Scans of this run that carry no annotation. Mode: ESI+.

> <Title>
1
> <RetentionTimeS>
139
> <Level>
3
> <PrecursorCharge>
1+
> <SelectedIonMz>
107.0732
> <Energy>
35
mz,RelativeIntensity %
107.0732,80.3
102.2998,5.3
92.0497,100.0
81.0577,5.9
65.0390,13.6
//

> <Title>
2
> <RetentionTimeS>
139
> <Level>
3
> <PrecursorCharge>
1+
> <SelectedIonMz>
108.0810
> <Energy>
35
mz,RelativeIntensity %
108.0808,100.0
106.0658,17.6
106.0495,6.0
104.6736,6.4
92.0497,73.7
90.0469,10.1
79.0556,6.9
65.0391,19.0
64.2481,6.8
//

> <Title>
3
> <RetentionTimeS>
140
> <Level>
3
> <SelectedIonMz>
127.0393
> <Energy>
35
mz,RelativeIntensity %
127.0389,100.0
116.0330,2.2
113.6357,1.9
109.0286,6.7
60.6562,2.1
55.0184,2.7
54.5589,2.0
53.0388,10.3
//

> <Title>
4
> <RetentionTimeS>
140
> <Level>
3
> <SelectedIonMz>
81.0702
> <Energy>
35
mz,RelativeIntensity %
81.0701,61.8
79.0547,54.1
53.0389,100.0
52.5228,15.8
//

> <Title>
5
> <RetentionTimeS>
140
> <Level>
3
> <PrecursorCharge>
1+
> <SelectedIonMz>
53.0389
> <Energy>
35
mz,RelativeIntensity %
53.0389,68.1
51.0233,100.0
//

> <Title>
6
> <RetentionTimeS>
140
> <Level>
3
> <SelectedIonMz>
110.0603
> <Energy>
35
mz,RelativeIntensity %
110.0602,100.0
92.0497,1.5
82.0653,15.6
80.0498,3.6
74.7066,1.7
67.0418,10.8
65.0393,2.0
55.0547,3.6
//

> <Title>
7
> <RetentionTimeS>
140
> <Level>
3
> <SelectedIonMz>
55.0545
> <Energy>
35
mz,RelativeIntensity %
52.1592,66.5
51.9566,78.7
50.8916,75.2
50.1906,100.0
//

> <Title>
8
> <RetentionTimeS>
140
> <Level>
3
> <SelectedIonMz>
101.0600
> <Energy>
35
mz,RelativeIntensity %
81.2798,13.6
59.0493,16.2
55.0545,100.0
//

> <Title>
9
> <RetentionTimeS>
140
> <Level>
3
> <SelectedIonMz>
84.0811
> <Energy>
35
mz,RelativeIntensity %
84.0810,100.0
82.0650,9.1
77.9104,1.7
68.4129,1.8
68.3586,1.8
67.0545,2.1
66.6308,1.6
62.5124,1.5
56.0497,39.8
55.0548,6.7
//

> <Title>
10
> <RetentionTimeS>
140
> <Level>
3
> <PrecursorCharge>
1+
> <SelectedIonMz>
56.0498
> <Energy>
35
mz,RelativeIntensity %
53.9749,93.7
53.7357,100.0
53.4720,97.6
51.4651,97.8
50.6897,87.2
50.5167,98.1
//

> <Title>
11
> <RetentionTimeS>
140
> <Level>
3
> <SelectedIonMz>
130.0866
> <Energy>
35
mz,RelativeIntensity %
121.4220,74.1
85.5557,81.3
84.0811,100.0
61.8762,64.8
//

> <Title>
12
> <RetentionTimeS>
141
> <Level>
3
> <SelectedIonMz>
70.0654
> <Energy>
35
mz,RelativeIntensity %
70.0653,100.0
//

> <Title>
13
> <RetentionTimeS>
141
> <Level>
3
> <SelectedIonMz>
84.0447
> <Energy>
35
mz,RelativeIntensity %
84.0450,40.3
58.5025,12.7
56.0498,100.0
//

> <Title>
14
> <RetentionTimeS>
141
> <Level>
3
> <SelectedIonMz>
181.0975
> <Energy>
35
mz,RelativeIntensity %
178.2936,100.0
178.2624,57.9
148.1685,64.3
127.5707,47.6
125.0718,62.7
100.4069,46.0
70.7246,56.2
70.0655,65.4
//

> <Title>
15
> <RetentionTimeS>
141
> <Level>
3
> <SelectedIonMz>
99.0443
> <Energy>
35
mz,RelativeIntensity %
84.8244,94.3
58.4143,100.0
//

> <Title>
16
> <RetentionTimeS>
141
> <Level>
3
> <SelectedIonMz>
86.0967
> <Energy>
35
mz,RelativeIntensity %
86.0964,100.0
82.7967,14.1
81.3431,17.0
71.6351,15.3
69.3505,16.7
69.3416,18.4
69.0571,15.8
65.7246,16.0
63.8157,14.2
62.6442,16.3
61.2130,16.9
60.1964,14.8
54.9650,13.9
50.8556,20.4
//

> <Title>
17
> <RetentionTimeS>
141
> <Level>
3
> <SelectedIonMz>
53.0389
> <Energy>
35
mz,RelativeIntensity %
51.0232,100.0
50.7338,90.6
50.1380,88.3
//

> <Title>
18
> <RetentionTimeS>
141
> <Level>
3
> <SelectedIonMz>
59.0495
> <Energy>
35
mz,RelativeIntensity %
59.0488,100.0
57.4176,96.2
55.5428,79.5
54.3522,97.8
53.9554,81.3
52.7709,89.2
52.6274,82.1
52.1509,77.7
50.8732,77.4
//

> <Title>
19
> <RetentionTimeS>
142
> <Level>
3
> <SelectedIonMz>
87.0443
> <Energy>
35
mz,RelativeIntensity %
82.2395,91.0
80.0532,85.7
78.6573,91.8
77.8410,90.2
75.3404,100.0
74.1955,81.8
72.5739,81.9
71.0782,97.5
69.3501,92.9
64.8577,93.4
63.1620,81.0
62.4939,90.7
54.8017,87.2
51.9736,89.8
//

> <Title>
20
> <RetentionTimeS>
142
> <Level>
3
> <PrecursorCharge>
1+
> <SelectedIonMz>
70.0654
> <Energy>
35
mz,RelativeIntensity %
70.0653,100.0
//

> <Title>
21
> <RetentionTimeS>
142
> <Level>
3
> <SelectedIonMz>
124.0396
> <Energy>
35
mz,RelativeIntensity %
124.0394,100.0
99.8451,3.7
96.0445,9.9
86.2949,3.8
85.0368,4.4
80.0495,49.8
78.0342,22.5
75.6124,4.1
74.3670,3.6
66.2240,3.9
65.3218,3.8
64.6814,3.5
54.6291,3.7
//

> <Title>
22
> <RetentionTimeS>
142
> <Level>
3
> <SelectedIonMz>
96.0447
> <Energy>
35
mz,RelativeIntensity %
96.0445,100.0
78.0339,16.6
68.0501,8.9
60.6885,3.0
//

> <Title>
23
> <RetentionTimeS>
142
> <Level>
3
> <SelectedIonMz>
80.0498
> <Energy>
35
mz,RelativeIntensity %
80.0497,100.0
53.0387,15.7
//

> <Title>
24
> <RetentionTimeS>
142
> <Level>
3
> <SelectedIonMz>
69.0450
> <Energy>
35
mz,RelativeIntensity %
69.0450,100.0
//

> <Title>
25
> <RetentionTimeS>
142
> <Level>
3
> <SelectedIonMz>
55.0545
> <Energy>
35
mz,RelativeIntensity %
53.5219,100.0
//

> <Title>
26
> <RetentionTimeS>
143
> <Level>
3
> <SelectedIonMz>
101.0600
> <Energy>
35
mz,RelativeIntensity %
73.1452,4.7
59.0494,24.9
55.0545,100.0
//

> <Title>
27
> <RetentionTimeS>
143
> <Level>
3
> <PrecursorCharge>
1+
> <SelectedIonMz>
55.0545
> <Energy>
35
mz,RelativeIntensity %
53.3158,100.0
52.7210,81.6
//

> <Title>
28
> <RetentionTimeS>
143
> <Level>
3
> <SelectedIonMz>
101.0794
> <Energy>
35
mz,RelativeIntensity %
101.0795,100.0
68.8454,70.1
52.4916,67.9
//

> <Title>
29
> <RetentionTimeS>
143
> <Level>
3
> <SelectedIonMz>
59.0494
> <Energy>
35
mz,RelativeIntensity %
57.4847,78.4
57.0372,100.0
56.0752,84.4
54.3337,80.0
53.2016,88.9
52.8543,84.9
52.5816,87.8
51.2958,80.6
51.2261,99.5
51.1974,85.6
//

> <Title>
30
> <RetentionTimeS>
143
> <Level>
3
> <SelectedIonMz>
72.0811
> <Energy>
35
mz,RelativeIntensity %
72.0810,100.0
70.0651,18.6
57.0575,19.2
56.0499,11.5
55.0546,9.3
//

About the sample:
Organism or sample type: Homo sapiens
Instrument: Thermo Fusion Tribrid Orbitrap
This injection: extract: 80% methanol with 0.1% formic acid; material: feces; chromatography: Reversed phase; BEH C18 column (2.1 × 100 mm, 1.7 µm particle size; ); treatment: defined diet
Data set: Global profiling for human feces
